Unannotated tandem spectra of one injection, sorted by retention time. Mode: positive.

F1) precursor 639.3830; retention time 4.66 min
strong (>30%): 639.3818
medium (5-30%): 636.9043 177.1098 133.0845
weak (<5%): 637.4033 89.0536 636.3755 291.2312 628.8914 199.1239

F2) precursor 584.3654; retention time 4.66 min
strong (>30%): 581.3311 133.0818 582.3282 89.0552 177.1108 166.0868 210.1142
medium (5-30%): 232.1308 247.2049 311.2037

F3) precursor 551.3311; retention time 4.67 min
strong (>30%): 551.3295
medium (5-30%): 133.0825 177.1107
weak (<5%): 548.8491 89.0549 548.3209 549.3531 221.1379 165.0885 291.2296

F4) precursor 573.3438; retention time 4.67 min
strong (>30%): 573.3431
weak (<5%): 177.1104 89.0550 133.0815 571.3659 570.3354 221.1369 570.8615 571.0012 570.6739

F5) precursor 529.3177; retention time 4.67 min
strong (>30%): 529.3164
medium (5-30%): 133.0838 177.1092 89.0552
weak (<5%): 526.3065 247.2043 165.0881 221.1387 291.2326 85.0973

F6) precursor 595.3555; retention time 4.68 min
strong (>30%): 595.3568
medium (5-30%): 133.0823 592.8763 177.1082
weak (<5%): 593.3760 89.0542 592.3477 155.0969 291.2312 265.1623

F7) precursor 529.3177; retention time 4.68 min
strong (>30%): 529.3165
medium (5-30%): 133.0830
weak (<5%): 526.8214 526.6436 89.0549 177.1102 526.3068 526.9758 527.3086 85.0948

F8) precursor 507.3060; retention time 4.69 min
strong (>30%): 507.3047
medium (5-30%): 133.0821
weak (<5%): 89.0560 504.2941 165.0879 177.1105 504.8023 429.3176 221.1374 121.0629

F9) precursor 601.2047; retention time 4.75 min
strong (>30%): 601.2043
medium (5-30%): 381.0955 233.0768
weak (<5%): 133.0812 598.3896 89.0554 177.1113 382.0996 221.1379 583.4343

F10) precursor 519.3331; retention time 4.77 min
strong (>30%): 517.3715 519.3331
weak (<5%): 516.3221 177.1108

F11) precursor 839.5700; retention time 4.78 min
strong (>30%): 839.5708
weak (<5%): 835.6211 297.2441 818.5895 835.4943 279.2381 419.2835 838.0256 837.5234 837.6179

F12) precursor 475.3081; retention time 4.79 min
strong (>30%): 473.3462 475.3065
weak (<5%): 133.0824 89.0541 177.1101 472.2955

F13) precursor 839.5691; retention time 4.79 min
strong (>30%): 839.5696
weak (<5%): 835.6157 836.6239

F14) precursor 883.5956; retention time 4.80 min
strong (>30%): 883.5959
weak (<5%): 879.6404 880.6420 177.1107 879.5627

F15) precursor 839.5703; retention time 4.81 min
strong (>30%): 839.5699
weak (<5%): 835.6223 836.6183

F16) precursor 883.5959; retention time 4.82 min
strong (>30%): 883.5962
weak (<5%): 879.6483 880.6514 881.5774

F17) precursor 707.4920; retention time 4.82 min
strong (>30%): 707.4917

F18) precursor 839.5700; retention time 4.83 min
strong (>30%): 839.5706
weak (<5%): 835.6273 836.6137 837.5541 837.6157

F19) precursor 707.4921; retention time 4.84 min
strong (>30%): 707.4919
weak (<5%): 704.5408

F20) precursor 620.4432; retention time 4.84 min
strong (>30%): 620.4429
weak (<5%): 540.0052

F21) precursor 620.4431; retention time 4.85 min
strong (>30%): 620.4429
weak (<5%): 540.0034

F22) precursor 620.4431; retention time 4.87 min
strong (>30%): 620.4424
weak (<5%): 540.0044

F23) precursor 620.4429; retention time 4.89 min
strong (>30%): 620.4424
weak (<5%): 540.0047 477.9908

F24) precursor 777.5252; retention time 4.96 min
strong (>30%): 445.2328 355.2823
medium (5-30%): 446.2370 356.2857
weak (<5%): 447.2375 389.1674 299.2526

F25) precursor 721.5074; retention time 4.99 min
strong (>30%): 721.5062
weak (<5%): 719.4330 424.2583 718.5608 337.1114 719.5609 618.3456 719.3013 718.4118 518.2415

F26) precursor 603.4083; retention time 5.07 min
strong (>30%): 603.4073
weak (<5%): 365.1319 261.1100 601.3719 601.4171 601.4497 600.8456 313.2371 600.3688 601.4989

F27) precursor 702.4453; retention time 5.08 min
strong (>30%): 702.4465
medium (5-30%): 619.4296 700.4776 699.4188 699.4753 337.0945 699.9661 620.4489 365.1357 89.0544

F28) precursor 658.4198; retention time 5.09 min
strong (>30%): 658.4202
medium (5-30%): 133.0820 656.4426 177.1120 655.9411 89.0550
weak (<5%): 575.4050 655.4144 655.3515 576.4164

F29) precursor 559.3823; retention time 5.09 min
strong (>30%): 559.3801
weak (<5%): 557.4039 165.0947 556.3874 557.2125 153.1283 368.2032 402.2205 463.2513 145.0956

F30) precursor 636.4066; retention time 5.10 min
strong (>30%): 636.4060 633.4553 634.4587
medium (5-30%): 633.9289
weak (<5%): 177.1060 626.4241 633.3414 337.1038

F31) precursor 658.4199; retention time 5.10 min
strong (>30%): 658.4171
medium (5-30%): 177.1072 655.3423 166.0868 655.4169 144.0744 291.2007 656.4471 656.5027 625.9150

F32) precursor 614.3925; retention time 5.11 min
strong (>30%): 614.3949
medium (5-30%): 612.4270
weak (<5%): 611.6689 611.9206 603.9058 133.0842 611.3917 611.3180 330.2416 144.0750

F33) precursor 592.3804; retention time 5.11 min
strong (>30%): 592.3792 589.4286 590.4291
weak (<5%): 581.3807 589.9009 210.1135 89.0572 590.8051 133.0808 221.1390

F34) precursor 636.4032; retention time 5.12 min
strong (>30%): 633.4523 634.4581 636.4033
medium (5-30%): 634.3961 225.1267 147.0785
weak (<5%): 633.0338 634.3234 573.3718 133.0861

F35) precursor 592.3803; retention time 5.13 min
strong (>30%): 589.4275 592.3795 590.4264
weak (<5%): 166.0908 589.3358 590.3412 221.1389 415.3595 589.9053 397.3449

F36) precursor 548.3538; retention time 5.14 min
strong (>30%): 548.3534 545.4016
medium (5-30%): 546.4016
weak (<5%): 545.8709 177.1075 89.0559 538.3671 337.1023 232.1290 537.3525

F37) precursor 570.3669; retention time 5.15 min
strong (>30%): 570.3690
medium (5-30%): 567.3093 568.3871 568.3398 567.2608 285.0814
weak (<5%): 283.2724 412.3601 567.8541 567.3657

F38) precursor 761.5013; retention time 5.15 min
strong (>30%): 761.5006
weak (<5%): 451.2758 177.1121 759.5112 758.5109 759.4449 421.2310 759.5497 311.2686 449.3201

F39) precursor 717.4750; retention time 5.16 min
strong (>30%): 717.4763
weak (<5%): 715.5001 715.4589 714.4971 89.0548 714.2329 714.5488 714.4279 715.3939 465.5146

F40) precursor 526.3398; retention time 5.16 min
strong (>30%): 526.3405
weak (<5%): 133.0820 523.3637 523.6094 523.3197 89.0506 122.0595 417.2390 247.1322 166.0841

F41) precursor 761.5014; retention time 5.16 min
strong (>30%): 761.5028
medium (5-30%): 759.4560 759.3931
weak (<5%): 191.0674 759.5172 758.3085 417.2949 445.2404 757.9613 610.4355

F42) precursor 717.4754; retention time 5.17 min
strong (>30%): 717.4753
weak (<5%): 715.4573 714.4791 454.3192 213.1201 714.2092 361.1946 133.0846 714.4108 421.2608

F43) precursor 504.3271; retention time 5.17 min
strong (>30%): 504.3274 501.3770
medium (5-30%): 502.3739 133.0804 395.2316
weak (<5%): 465.3318 501.4279 207.0993 489.5948 89.0554

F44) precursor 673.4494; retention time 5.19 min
strong (>30%): 673.4529
weak (<5%): 671.4069 337.1042 365.1384 670.4355 166.0842 671.7344 671.4719 133.0814 363.2483

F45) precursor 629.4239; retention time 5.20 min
strong (>30%): 629.4245
weak (<5%): 627.4377 627.3712 175.1304 337.1036 133.0848 613.4053 117.0867 627.6989 177.1049

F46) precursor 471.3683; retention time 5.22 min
strong (>30%): 471.3636
weak (<5%): 285.2447 469.3655 437.3380 137.1270 469.3305 453.3754 340.2745 468.8411 169.0897

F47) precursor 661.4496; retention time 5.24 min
strong (>30%): 661.4514
medium (5-30%): 659.4608 337.1047 658.4550
weak (<5%): 211.1136 345.2418 657.4774 483.2889 256.1688 659.9136

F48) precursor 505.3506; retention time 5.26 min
strong (>30%): 505.3486
medium (5-30%): 502.3762 503.3390 503.3748
weak (<5%): 474.2326 225.1073 319.2234 252.1493 260.1341 389.2679

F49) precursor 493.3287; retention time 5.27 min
strong (>30%): 493.3297 413.3217
medium (5-30%): 414.3390 491.3357 441.2099 277.2151 133.0806 491.2821 175.0904 347.1976

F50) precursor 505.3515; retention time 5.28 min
strong (>30%): 505.3478
medium (5-30%): 502.3861
weak (<5%): 503.3404 269.2495 503.3790 471.3419 502.3311 266.1582 122.1013 473.3692

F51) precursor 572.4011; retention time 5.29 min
strong (>30%): 569.4044 175.1317 570.3963 570.4252
medium (5-30%): 273.1714 117.0854 215.1454 233.1649 389.2585 186.1223

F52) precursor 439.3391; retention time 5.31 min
strong (>30%): 439.3395
medium (5-30%): 423.3287 425.3407 437.3748
weak (<5%): 161.1355 421.3584 247.1631 221.1491 437.2926 367.2665

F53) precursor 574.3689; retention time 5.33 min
strong (>30%): 574.3674
medium (5-30%): 337.1084 393.3567 262.9944 571.4203 449.1927 180.9849 281.0089 319.0571 411.3529

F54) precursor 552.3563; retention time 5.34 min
strong (>30%): 552.3560 550.6274
medium (5-30%): 549.3705 550.3751 549.4263 177.1072 147.0280 550.4288
weak (<5%): 414.3298 146.0912

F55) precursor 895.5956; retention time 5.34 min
strong (>30%): 895.5931
medium (5-30%): 894.0449 893.5495 892.5242 559.2808
weak (<5%): 892.5809 575.2871 891.4921 892.9848 893.6274

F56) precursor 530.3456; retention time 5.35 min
strong (>30%): 530.3436
medium (5-30%): 527.3372 527.3822 133.0833 313.2781
weak (<5%): 273.2700 391.3402 219.1213 519.8677 230.1347

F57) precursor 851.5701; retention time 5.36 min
strong (>30%): 851.5700
medium (5-30%): 849.5800 849.5511 848.5343
weak (<5%): 849.0383 850.0349 89.0568 847.5199 847.5798 848.4763

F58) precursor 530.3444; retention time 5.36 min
strong (>30%): 530.3443
medium (5-30%): 528.3835 313.2672 527.3864 101.0555 435.3720 499.1468
weak (<5%): 154.0844 287.1464 369.2487

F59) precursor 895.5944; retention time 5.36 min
strong (>30%): 895.5901 894.0363
medium (5-30%): 893.6027 893.5471 893.3066 893.0522 893.4937 325.2184 515.2712 431.3564

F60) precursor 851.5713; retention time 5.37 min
strong (>30%): 851.5652
medium (5-30%): 849.5858 850.0073 847.5782 849.5426 848.4786 847.5316 848.5226 849.0167
weak (<5%): 849.4932

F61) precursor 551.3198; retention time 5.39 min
strong (>30%): 551.3186
weak (<5%): 549.3677 549.3080 477.2444 449.2537 452.2708 495.2526 451.2436 450.2481 548.3522

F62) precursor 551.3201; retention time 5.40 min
strong (>30%): 551.3197
medium (5-30%): 549.3117 549.3766 477.2507
weak (<5%): 548.3655 177.1113 495.2552 548.6134 478.2502 449.2570

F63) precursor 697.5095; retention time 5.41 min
strong (>30%): 283.2643 694.4460 695.4548
medium (5-30%): 694.9557 697.5127 284.2706 133.0810 695.3925 695.9520 177.1110

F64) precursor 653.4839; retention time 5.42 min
strong (>30%): 337.1045 283.2632
medium (5-30%): 338.1130 284.2668 651.4077
weak (<5%): 133.0801 650.9311 653.4819 650.4294 650.3295

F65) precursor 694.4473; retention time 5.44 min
strong (>30%): 691.4977 694.4459 691.3687 692.4996
medium (5-30%): 692.3723
weak (<5%): 692.8868 337.1057 692.2929 572.4094 144.0760

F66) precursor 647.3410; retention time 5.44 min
strong (>30%): 647.3416
medium (5-30%): 337.1050
weak (<5%): 645.4265 527.3942 177.1076 133.0807 645.5117 108.0821 639.4280 335.2159

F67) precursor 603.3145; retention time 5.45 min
strong (>30%): 603.3158
weak (<5%): 523.4264 601.4227 247.1308 291.1229 601.3735 215.1455 483.3695 601.3151 117.0883

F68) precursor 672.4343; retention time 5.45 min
strong (>30%): 672.4335 589.4259
medium (5-30%): 669.9565 670.4575 590.4339 669.4282
weak (<5%): 89.0545 669.5416 133.0840 590.4823

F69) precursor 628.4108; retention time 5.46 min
strong (>30%): 628.4077
medium (5-30%): 545.4040 546.4070 625.9301
weak (<5%): 133.0825 626.4340 617.4185 177.1112 89.0542 547.4075

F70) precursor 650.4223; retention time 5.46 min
strong (>30%): 647.3409 647.4726 650.4203 648.3436
medium (5-30%): 648.4750 337.1044
weak (<5%): 338.1060 527.3872 647.9453

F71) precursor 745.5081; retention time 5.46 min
strong (>30%): 745.5062
weak (<5%): 743.4616 742.4691 463.2495 310.2761 742.5345 742.5539 519.2996 429.2907 743.4189

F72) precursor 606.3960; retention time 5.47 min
strong (>30%): 606.3951 603.4441 604.4455
weak (<5%): 603.9230 603.3147 133.0826

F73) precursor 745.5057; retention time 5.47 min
strong (>30%): 745.5071
weak (<5%): 743.5081 394.8465 309.2716 430.2886 89.0552 125.1330 742.4474 133.0816 742.5465

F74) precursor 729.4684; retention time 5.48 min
strong (>30%): 729.4682
medium (5-30%): 726.9996 727.5035 727.4675
weak (<5%): 633.4605 727.4118 696.9644 634.4574 166.0912 89.0564

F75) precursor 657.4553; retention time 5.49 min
strong (>30%): 657.4539
weak (<5%): 654.4531 655.4503 654.4874 655.4104

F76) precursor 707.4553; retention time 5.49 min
strong (>30%): 707.4537
medium (5-30%): 705.4820 704.9727 365.1388
weak (<5%): 705.3870 705.4297 133.0826 703.4916 166.0870 177.1076

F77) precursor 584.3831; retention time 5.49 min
strong (>30%): 584.3810
weak (<5%): 573.3896 133.0825 582.4092 144.0740 177.1130 581.9066 573.8961 155.1016 582.3092

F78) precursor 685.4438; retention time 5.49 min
strong (>30%): 685.4413
medium (5-30%): 682.9680 683.4635
weak (<5%): 133.0819 589.4276 674.9578 221.1379 674.4616 683.4035 177.1097

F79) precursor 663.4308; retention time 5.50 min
strong (>30%): 663.4286
medium (5-30%): 660.9503 661.4542
weak (<5%): 89.0545 133.0818 177.1096 652.9406 660.4761 652.4304 166.0870

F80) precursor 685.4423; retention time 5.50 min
strong (>30%): 685.4427
medium (5-30%): 682.9654
weak (<5%): 683.4689 166.0861 589.4330 674.9460 683.9236 144.0742 89.0543 133.0829

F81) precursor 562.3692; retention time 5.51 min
strong (>30%): 562.3691
medium (5-30%): 207.1343 559.4174 560.4233 298.1371 251.1275 267.1557 207.1006
weak (<5%): 265.2504 165.0877

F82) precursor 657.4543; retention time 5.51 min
strong (>30%): 657.4548
weak (<5%): 655.4368 166.0885 652.9412 144.0761 210.1116 379.2753 133.0742 295.6890 177.1139

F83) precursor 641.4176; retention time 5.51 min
strong (>30%): 641.4160
medium (5-30%): 638.9391
weak (<5%): 639.4453 221.1372 133.0832 630.4279 630.9268 89.0553 177.1093 111.1111

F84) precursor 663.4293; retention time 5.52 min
strong (>30%): 663.4291
medium (5-30%): 660.9535
weak (<5%): 661.4557 652.4369 166.0891 221.1395 111.1147 393.2175 247.1360 133.0865

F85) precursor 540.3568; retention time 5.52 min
strong (>30%): 540.3566
weak (<5%): 133.0862 497.2805 538.8566 538.3743 529.8683 498.2867 166.0884 177.1073 537.3850

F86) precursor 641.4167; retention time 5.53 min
strong (>30%): 641.4182
weak (<5%): 639.4416 638.9295 144.0746 639.3995 630.4297 133.0807 175.1331 177.1062 375.2056

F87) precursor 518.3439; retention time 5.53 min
strong (>30%): 518.3420
weak (<5%): 516.3397 515.3868 395.2272 133.0851 516.3962 144.0755 166.0869 395.7256 515.8603

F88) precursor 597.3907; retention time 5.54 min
strong (>30%): 597.3901
weak (<5%): 594.9098 595.4135 133.0834 177.1098 586.3978 586.9025 89.0565 199.1246 587.4030

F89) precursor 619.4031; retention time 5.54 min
strong (>30%): 619.4023
medium (5-30%): 540.0059 558.0145 617.4285
weak (<5%): 477.9912 289.9437 413.9778 455.9835 331.9485 475.9967

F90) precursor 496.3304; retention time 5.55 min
strong (>30%): 496.3311
weak (<5%): 493.3335 232.1313 494.5699 89.0557 373.2195 457.3308 183.1700 494.3431 133.0766

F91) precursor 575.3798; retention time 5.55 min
strong (>30%): 575.3771
weak (<5%): 133.0809 572.8981 89.0547 573.4023 177.1095 564.3852 199.1232 564.8849 155.0991

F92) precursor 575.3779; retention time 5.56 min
strong (>30%): 575.3765
weak (<5%): 572.8998 177.1100 564.3864 573.4012 133.0834 564.8865 89.0543 166.0884 565.3920

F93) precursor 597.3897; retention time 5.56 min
strong (>30%): 597.3893
weak (<5%): 594.9166 595.4241 133.0839 177.1101 586.4000 89.0547 586.8955 595.4915 564.3890

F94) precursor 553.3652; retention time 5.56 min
strong (>30%): 553.3637
medium (5-30%): 550.6304 551.6321
weak (<5%): 89.0550 133.0817 177.1084 551.3847 542.8760 550.8918 550.3758

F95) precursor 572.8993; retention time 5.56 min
strong (>30%): 89.0547 569.4033 564.8870 564.3879 572.9063 133.0818 144.0712 177.1098
medium (5-30%): 232.1285 188.1005

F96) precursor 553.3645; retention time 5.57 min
strong (>30%): 553.3643
medium (5-30%): 550.6280
weak (<5%): 551.6320 542.3723 551.3868 89.0542 550.8836 177.1114 133.0825 188.1019

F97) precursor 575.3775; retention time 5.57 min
strong (>30%): 575.3785
weak (<5%): 573.3849 564.3863 572.3806 565.3894 188.1022 177.1120 572.9088 221.1324 89.0544

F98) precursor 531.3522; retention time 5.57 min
strong (>30%): 531.3505
weak (<5%): 133.0834 89.0542 155.0979 177.1139 221.1374 144.0743 210.1140 520.8592 199.1270

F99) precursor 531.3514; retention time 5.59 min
strong (>30%): 531.3508
weak (<5%): 520.3582 133.0831 89.0544 177.1107 254.1435 210.1156 520.8601 395.7341 395.2336

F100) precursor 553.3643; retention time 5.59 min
strong (>30%): 553.3635
medium (5-30%): 550.6297 551.6328
weak (<5%): 232.1220 89.0546 97.0935 551.3887 83.0822 551.3058 276.1678

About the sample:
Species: Homo sapiens
Acquired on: maXis
Material: skin
Clinical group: healthy
Dataset: DrugMetabolism
MassIVE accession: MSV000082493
